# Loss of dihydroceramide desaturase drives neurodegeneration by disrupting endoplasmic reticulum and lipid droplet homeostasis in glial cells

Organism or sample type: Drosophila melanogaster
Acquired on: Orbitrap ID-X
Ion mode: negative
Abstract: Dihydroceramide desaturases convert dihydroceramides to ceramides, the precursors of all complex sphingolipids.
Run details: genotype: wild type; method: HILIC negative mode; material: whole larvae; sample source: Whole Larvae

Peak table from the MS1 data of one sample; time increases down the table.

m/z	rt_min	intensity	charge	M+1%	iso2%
379.082	6.85	4.5e4	-	-	-
253.218	6.85	2.6e4	-	-	-
377.085	6.86	1.5e5	-	-	-
368.119	6.86	1.3e5	-	-	-
75.914	6.86	6.5e4	-	-	-
886.289	6.86	5.4e4	-	-	-
719.203	6.86	2.8e4	-	-	-
95.980	6.86	2.6e4	-	-	-
202.499	6.86	1.7e4	-	-	-
128.035	6.87	1.9e5	-	-	-
91.022	6.87	1.2e5	-	-	-
202.064	6.87	1.1e5	-	-	-
74.025	6.87	6.6e4	-	-	-
733.217	6.87	2.0e4	-	-	-
89.024	6.87	1.8e5	-	-	-
114.056	6.87	1.6e5	-	-	-
75.915	6.87	1.6e5	-	-	-
202.088	6.87	1.0e5	-	-	-
143.108	6.87	3.3e4	-	-	-
135.945	6.87	2.1e4	-	-	-
157.123	6.87	2.1e4	-	-	-
925.300	6.88	3.5e4	-	-	-
727.235	6.88	1.6e4	-	-	-
202.087	6.89	1.7e5	-	-	-
824.246	6.89	1.5e5	-	-	-
676.179	6.89	6.6e4	-	-	-
202.092	6.89	6.5e4	-	-	-
76.970	6.89	5.8e4	-	-	-
705.209	6.89	3.1e4	-	-	-
157.052	6.89	2.8e4	-	-	-
83.025	6.90	6.2e4	-	-	-
133.018	6.90	4.6e4	-	-	-
341.126	6.90	7.2e4	-	-	-
96.977	6.90	1.9e4	-	-	-
341.122	6.91	1.5e5	-	-	-
114.056	6.91	1.2e5	-	-	-
179.056	6.91	8.9e4	-	-	-
825.249	6.92	5.5e4	-	-	-
924.795	6.92	5.4e4	-	-	-
753.737	6.92	2.7e4	-	-	-
125.900	6.92	1.4e4	-	-	-
677.183	6.92	1.3e4	-	-	-
75.009	6.92	1.3e4	-	-	-
202.065	6.92	3.7e4	-	-	-
964.339	6.92	3.0e4	-	-	-
664.162	6.92	2.3e4	-	-	-
106.041	6.92	1.5e4	-	-	-
341.098	6.93	1.1e5	-	-	-
167.021	6.93	5.9e4	-	-	-
363.090	6.93	5.2e4	-	-	-
135.045	6.93	5.2e4	-	-	-
622.221	6.94	8.0e4	1	28	-
99.020	6.94	7.7e4	-	-	-
98.025	6.94	5.7e4	-	-	-
119.025	6.94	5.6e4	-	-	-
121.041	6.94	4.1e4	-	-	-
82.030	6.94	2.6e4	-	-	-
158.036	6.94	1.6e4	-	-	-
136.040	6.94	1.3e4	-	-	-
281.107	6.95	4.1e4	-	-	-
203.067	6.95	2.7e4	-	-	-
121.029	6.95	2.6e4	-	-	-
125.024	6.95	2.0e4	-	-	-
116.935	6.95	1.4e4	-	-	-
824.248	6.95	6.3e4	-	-	-
202.053	6.95	1.8e4	-	-	-
138.031	6.95	1.5e4	-	-	-
279.233	6.95	1.4e4	-	-	-
146.036	6.95	1.3e4	-	-	-
128.035	6.96	2.0e5	-	-	-
130.087	6.96	1.5e5	-	-	-
99.020	6.96	8.7e4	-	-	-
112.052	6.96	6.3e4	-	-	-
125.900	6.96	2.0e4	-	-	-
178.072	6.96	1.6e4	-	-	-
110.940	6.96	1.6e4	-	-	-
89.024	6.97	1.5e5	-	-	-
141.021	6.97	7.6e4	-	-	-
202.072	6.97	7.4e4	-	-	-
91.030	6.97	5.4e4	-	-	-
90.010	6.97	4.5e4	-	-	-
92.025	6.97	3.0e4	-	-	-
976.241	6.97	1.7e4	-	-	-
623.225	6.98	1.9e4	1	34	-
322.044	6.98	1.1e5	1	14	-
976.686	6.98	2.6e4	-	-	-
606.076	6.98	2.6e4	1	25	-
976.573	6.98	1.4e4	-	-	-
123.902	6.99	4.0e4	-	-	-
107.025	6.99	2.1e4	-	-	-
96.977	6.99	1.5e4	-	-	-
89.024	7.00	1.5e5	-	-	-
74.025	7.00	5.8e4	-	-	-
83.025	7.01	5.2e4	-	-	-
116.025	7.01	2.9e4	-	-	-
685.232	7.01	2.1e4	-	-	-
878.415	7.01	1.4e4	2	96	-
116.072	7.01	3.6e4	-	-	-
130.041	7.01	2.2e4	-	-	-
976.463	7.01	1.8e4	-	-	-
128.035	7.02	2.0e5	-	-	-
99.020	7.02	6.9e4	-	-	-
91.030	7.02	5.5e4	-	-	-
202.071	7.02	4.0e4	-	-	-
258.039	7.03	4.2e4	-	-	-
91.022	7.04	1.3e5	-	-	-
97.041	7.04	5.0e4	-	-	-
167.021	7.04	3.7e4	-	-	-
341.121	7.04	3.6e4	-	-	-
115.004	7.06	1.4e5	-	-	-
601.140	7.06	7.5e4	-	-	-
123.902	7.06	3.5e4	-	-	-
78.959	7.08	1.2e5	-	-	-
189.052	7.08	1.8e4	-	-	-
89.024	7.08	1.5e5	-	-	-
115.004	7.08	1.1e5	-	-	-
93.001	7.08	2.5e4	1	13	-
99.020	7.09	7.6e4	-	-	-
91.030	7.09	6.0e4	1	6	-
134.047	7.09	4.7e4	-	-	-
341.124	7.09	1.9e4	-	-	-
71.014	7.09	1.4e4	-	-	-
212.507	7.09	1.3e4	-	-	-
341.098	7.10	1.9e4	-	-	-
601.139	7.11	1.3e5	1	17	-
421.075	7.11	7.9e4	1	15	-
346.055	7.11	4.5e4	-	-	-
768.139	7.11	4.1e4	1	30	-
519.052	7.11	3.7e4	1	15	-
686.051	7.11	2.0e4	-	-	-
89.025	7.12	1.1e5	-	-	-
115.004	7.12	8.3e4	-	-	-
128.035	7.13	1.7e5	-	-	-
130.087	7.13	8.2e4	-	-	-
98.025	7.13	4.1e4	-	-	-
768.141	7.13	1.9e4	-	-	-
686.054	7.13	1.3e4	1	34	-
91.022	7.14	1.2e5	-	-	-
135.045	7.14	4.7e4	-	-	-
130.041	7.14	1.8e4	-	-	-
161.045	7.15	9.9e4	-	-	-
130.087	7.16	8.7e4	-	-	-
76.970	7.16	3.4e4	-	-	-
261.038	7.16	2.2e4	-	-	-
602.144	7.16	1.5e4	-	-	-
91.030	7.17	5.5e4	-	-	-
90.010	7.17	4.4e4	-	-	-
100.986	7.17	2.1e4	-	-	-
115.004	7.18	5.9e4	-	-	-
98.025	7.18	3.9e4	1	6	-
130.041	7.18	1.8e4	-	-	-
88.040	7.20	1.9e5	-	-	-
74.025	7.20	4.9e4	-	-	-
98.025	7.20	4.1e4	1	5	-
166.054	7.21	2.5e4	-	-	-
519.054	7.22	1.6e4	-	-	-
129.019	7.23	3.1e4	-	-	-
99.020	7.24	5.5e4	-	-	-
439.086	7.25	1.4e5	-	-	-
130.087	7.25	9.8e4	1	8	-
115.004	7.25	9.3e4	-	-	-
154.062	7.25	6.6e4	-	-	-
601.140	7.25	6.3e4	-	-	-
146.046	7.25	6.3e4	-	-	-
214.049	7.25	5.4e4	-	-	-
683.227	7.25	5.2e4	1	29	-
112.052	7.25	5.1e4	-	-	-
179.056	7.25	4.2e4	-	-	-
346.055	7.25	3.3e4	-	-	-
118.051	7.25	2.7e4	-	-	-
92.025	7.25	2.6e4	-	-	-
377.084	7.25	2.3e4	-	-	-
130.041	7.25	2.0e4	-	-	-
132.020	7.25	1.9e4	-	-	-
306.076	7.25	1.6e4	-	-	-
135.018	7.25	1.6e4	-	-	-
131.046	7.25	1.4e4	-	-	-
244.060	7.25	1.3e4	-	-	-
141.021	7.26	7.3e4	-	-	-
171.006	7.26	4.8e4	-	-	-
90.010	7.26	4.8e4	-	-	-
123.902	7.26	4.3e4	-	-	-
101.024	7.26	3.4e4	-	-	-
121.041	7.26	3.2e4	1	11	-
631.151	7.26	2.0e4	-	-	-
356.999	7.26	1.6e4	-	-	-
127.051	7.26	1.4e4	-	-	-
377.086	7.26	1.3e4	-	-	-
128.035	7.26	1.6e5	-	-	-
83.025	7.27	5.5e4	-	-	-
119.025	7.27	4.5e4	-	-	-
199.001	7.27	3.4e4	-	-	-
88.040	7.28	1.9e5	-	-	-
445.053	7.28	1.0e5	1	10	-
519.053	7.28	5.5e4	1	12	-
112.986	7.28	2.2e4	-	-	-
157.052	7.28	2.1e4	-	-	-
116.929	7.28	1.8e4	-	-	-
162.049	7.28	1.5e4	1	14	-
549.064	7.29	5.0e4	1	14	-
93.001	7.30	2.7e4	-	-	-
763.193	7.30	1.3e4	1	37	-
174.013	7.31	1.9e4	1	21	-
91.030	7.31	5.5e4	-	-	-
274.141	7.31	1.7e4	-	-	-
92.025	7.32	2.6e4	-	-	-
129.019	7.33	9.6e4	1	5	-
97.041	7.33	4.7e4	-	-	-
85.030	7.33	2.8e4	-	-	-
157.052	7.33	1.9e4	-	-	-
763.192	7.33	1.8e4	1	28	-
130.041	7.34	1.5e4	-	-	-
78.959	7.35	4.3e4	-	-	-
90.010	7.35	4.0e4	-	-	-
111.009	7.35	2.4e4	-	-	-
526.118	7.35	2.3e4	1	20	-
145.062	7.35	2.2e4	-	-	-
601.140	7.35	1.7e4	1	16	-
260.125	7.35	1.5e5	1	11	-
123.902	7.35	4.6e4	-	-	-
504.167	7.35	3.0e4	-	-	-
221.060	7.35	2.8e4	-	-	-
99.020	7.36	5.6e4	-	-	-
526.119	7.38	2.1e4	-	-	-
128.035	7.39	1.6e5	-	-	-
288.070	7.39	1.5e4	-	-	-
533.185	7.39	1.5e4	1	19	-
770.260	7.39	1.4e4	1	35	-
565.047	7.40	7.8e4	1	16	5
112.986	7.40	2.0e4	-	-	-
770.253	7.40	1.7e4	1	29	-
282.020	7.40	1.5e4	-	-	-
93.001	7.41	2.7e4	1	13	-
130.041	7.41	1.5e4	-	-	-
421.075	7.43	1.6e4	-	-	-
180.522	7.45	1.4e4	-	-	-
134.047	7.47	5.3e4	-	-	-
157.052	7.47	2.1e4	-	-	-
217.119	7.50	1.1e5	1	8	-
167.021	7.50	1.4e4	-	-	-
130.041	7.50	1.4e4	-	-	-
289.115	7.51	1.7e5	1	9	-
271.105	7.51	2.0e4	1	12	-
235.076	7.51	1.9e4	1	8	-
134.047	7.52	5.0e4	1	6	-
319.043	7.52	2.3e4	1	9	-
160.962	7.60	1.3e4	-	-	-
103.040	7.61	4.9e4	-	-	-
356.989	7.62	8.6e4	-	-	-
76.970	7.62	4.3e4	-	-	-
137.036	7.62	1.3e4	-	-	-
199.002	7.63	1.4e5	-	-	-
99.020	7.63	8.5e4	-	-	-
203.020	7.63	8.2e4	-	-	-
779.083	7.63	4.9e4	-	-	-
116.072	7.63	4.9e4	-	-	-
124.040	7.63	1.8e4	-	-	-
956.107	7.63	1.4e4	-	-	-
202.066	7.63	8.6e4	-	-	-
763.191	7.63	3.7e4	-	-	-
225.186	7.63	3.3e4	-	-	-
157.052	7.63	3.2e4	-	-	-
130.041	7.63	2.2e4	-	-	-
96.009	7.63	2.1e4	-	-	-
88.040	7.64	1.9e5	-	-	-
202.068	7.64	1.9e5	-	-	-
173.489	7.64	1.5e5	-	-	-
202.063	7.64	8.2e4	-	-	-
955.834	7.64	7.7e4	-	-	-
955.742	7.64	5.6e4	-	-	-
82.030	7.64	3.6e4	-	-	-
101.024	7.64	3.3e4	-	-	-
114.936	7.64	2.7e4	-	-	-
317.146	7.64	2.3e4	-	-	-
202.087	7.65	1.9e5	-	-	-
503.162	7.65	1.8e5	1	20	-
91.022	7.65	1.5e5	-	-	-
202.057	7.65	1.4e5	-	-	-
255.233	7.65	1.4e5	-	-	-
202.101	7.65	1.2e5	-	-	-
780.093	7.65	1.1e5	-	-	-
202.059	7.65	1.1e5	-	-	-
202.090	7.65	9.2e4	-	-	-
91.030	7.65	7.1e4	-	-	-
141.021	7.65	7.0e4	-	-	-
425.081	7.65	6.9e4	-	-	-
74.025	7.65	6.8e4	-	-	-
201.071	7.65	6.5e4	-	-	-
135.045	7.65	6.5e4	-	-	-
227.202	7.65	6.2e4	-	-	-
956.019	7.65	6.1e4	-	-	-
83.025	7.65	6.0e4	-	-	-
955.652	7.65	5.1e4	-	-	-
764.202	7.65	3.9e4	-	-	-
116.025	7.65	3.2e4	-	-	-
111.020	7.65	3.0e4	-	-	-
202.503	7.65	2.4e4	-	-	-
279.233	7.65	2.2e4	-	-	-
172.063	7.65	1.8e4	-	-	-
102.056	7.65	1.8e4	-	-	-
241.012	7.65	1.8e4	-	-	-
201.657	7.65	1.6e4	-	-	-
925.244	7.65	1.6e4	-	-	-
283.264	7.66	1.4e5	-	-	-
202.088	7.66	1.1e5	-	-	-
130.087	7.66	1.1e5	-	-	-
173.488	7.66	1.0e5	-	-	-
665.216	7.66	7.2e4	1	30	-
121.041	7.66	3.6e4	-	-	-
132.020	7.66	3.5e4	-	-	-
118.051	7.66	3.5e4	-	-	-
88.988	7.66	3.1e4	-	-	-
542.046	7.66	3.1e4	-	-	-
112.986	7.66	2.4e4	-	-	-
168.991	7.66	2.3e4	-	-	-
80.964	7.66	1.7e4	-	-	-
133.041	7.66	1.6e4	-	-	-
781.104	7.66	1.8e5	-	-	-
90.010	7.66	4.8e4	-	-	-
112.052	7.67	6.8e4	-	-	-
119.025	7.67	5.9e4	-	-	-
281.249	7.67	4.9e4	-	-	-
263.041	7.67	2.3e4	-	-	-
107.050	7.67	2.2e4	-	-	-
108.020	7.67	1.6e4	-	-	-
134.061	7.67	1.6e4	-	-	-
148.040	7.68	3.2e4	-	-	-
543.056	7.68	2.4e4	-	-	-
782.616	7.68	1.5e4	-	-	-
181.070	7.69	1.3e5	-	-	-
260.021	7.69	3.0e4	-	-	-
912.634	7.69	2.2e4	-	-	-
96.970	7.70	1.8e5	-	-	-
114.056	7.70	1.3e5	-	-	-
955.649	7.70	1.7e4	-	-	-
781.106	7.71	5.7e4	-	-	-
955.928	7.71	1.8e4	-	-	-
260.001	7.71	1.5e4	-	-	-
119.050	7.71	2.8e4	-	-	-
913.132	7.71	2.2e4	-	-	-
96.970	7.73	1.2e5	-	-	-
141.021	7.73	6.3e4	-	-	-
130.014	7.73	5.7e4	-	-	-
93.035	7.73	2.0e4	-	-	-
96.009	7.73	1.3e4	-	-	-
282.015	7.74	1.0e5	-	-	-
261.030	7.74	5.2e4	-	-	-
665.216	7.74	4.5e4	-	-	-
163.040	7.74	3.6e4	-	-	-
92.025	7.74	2.7e4	-	-	-
202.068	7.74	2.3e4	-	-	-
74.025	7.74	4.9e4	-	-	-
98.025	7.75	4.3e4	-	-	-
202.072	7.76	3.8e4	-	-	-
114.056	7.77	1.3e5	-	-	-
782.116	7.77	1.2e5	-	-	-
543.057	7.77	2.0e4	-	-	-
205.035	7.77	1.2e5	1	9	-
88.988	7.78	3.0e4	-	-	-
161.046	7.78	1.7e4	-	-	-
341.108	7.79	1.1e5	1	9	-
147.030	7.79	5.5e4	-	-	-
602.150	7.79	2.0e4	-	-	-
115.004	7.79	1.6e4	-	-	-
145.062	7.79	1.5e4	-	-	-
503.163	7.79	1.5e4	-	-	-
114.056	7.80	1.3e5	-	-	-
926.257	7.80	2.2e4	-	-	-
205.035	7.80	1.5e5	1	7	-
74.025	7.80	5.7e4	-	-	-
83.025	7.80	5.6e4	-	-	-
125.024	7.80	2.0e4	-	-	-
89.024	7.81	1.2e5	-	-	-
121.029	7.81	2.0e4	-	-	-
178.051	7.82	1.2e5	1	5	-
91.030	7.82	5.6e4	-	-	-
74.025	7.82	4.3e4	-	-	-
88.988	7.83	4.0e4	-	-	-
130.087	7.84	9.0e4	-	-	-
358.000	7.84	5.4e4	-	-	-
112.052	7.85	5.1e4	-	-	-
90.010	7.85	4.7e4	-	-	-
157.052	7.85	2.1e4	-	-	-
119.025	7.85	4.2e4	-	-	-
98.956	7.85	2.7e4	-	-	-
134.048	7.85	2.3e4	-	-	-
88.988	7.87	4.1e4	-	-	-
130.041	7.87	1.5e4	1	14	-
665.215	7.88	1.4e5	1	22	-
184.986	7.88	6.8e4	-	-	-
356.989	7.88	1.7e4	-	-	-
203.104	7.89	1.3e5	-	-	-
91.030	7.89	5.2e4	-	-	-
112.052	7.89	5.0e4	-	-	-
113.036	7.90	2.3e4	-	-	-
92.025	7.91	2.3e4	-	-	-
204.107	7.92	1.4e4	-	-	-
194.928	7.92	1.3e4	-	-	-
666.220	7.92	2.0e4	1	37	-
505.989	7.93	2.7e4	1	12	-
